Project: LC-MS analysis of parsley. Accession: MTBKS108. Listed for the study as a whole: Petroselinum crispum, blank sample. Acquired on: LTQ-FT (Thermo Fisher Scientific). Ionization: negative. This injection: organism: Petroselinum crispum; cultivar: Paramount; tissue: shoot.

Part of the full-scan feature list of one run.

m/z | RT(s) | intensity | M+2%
591.173 | 2990 | 2.5e4 | -
613.899 | 2990 | 2.4e4 | -
552.513 | 2990 | 2.1e4 | -
1075.223 | 2992 | 9.7e4 | -
731.094 | 2992 | 4.5e4 | -
1428.294 | 2994 | 9.8e4 | -
1443.298 | 2994 | 5.2e4 | -
735.158 | 2994 | 4.6e4 | -
1385.795 | 2994 | 4.4e4 | -
1474.300 | 2994 | 4.1e4 | -
735.166 | 2994 | 3.4e4 | -
661.272 | 2994 | 2.6e4 | -
650.006 | 2994 | 2.1e4 | -
480.441 | 2994 | 2.0e4 | -
1017.217 | 2997 | 5.0e4 | -
729.098 | 2997 | 2.7e4 | -
526.197 | 2997 | 2.6e4 | -
581.586 | 2997 | 2.5e4 | -
692.143 | 2997 | 2.4e4 | -
147.032 | 2997 | 2.4e4 | -
757.124 | 2997 | 2.2e4 | -
649.308 | 2997 | 2.0e4 | -
565.215 | 2999 | 7.6e4 | -
521.225 | 2999 | 3.7e4 | -
1247.298 | 2999 | 2.4e4 | -
649.991 | 2999 | 2.3e4 | -
1435.822 | 2999 | 2.2e4 | -
833.120 | 2999 | 2.2e4 | -
695.350 | 2999 | 1.8e4 | -
732.097 | 2999 | 1.7e4 | -
1193.359 | 3002 | 3.8e4 | -
1067.245 | 3002 | 2.8e4 | -
699.168 | 3002 | 2.6e4 | -
1071.360 | 3002 | 2.0e4 | -
413.219 | 3003 | 6.7e4 | -
421.209 | 3003 | 6.2e4 | -
993.290 | 3003 | 4.7e4 | -
1399.345 | 3003 | 3.1e4 | -
545.131 | 3003 | 3.1e4 | -
1097.410 | 3003 | 3.1e4 | -
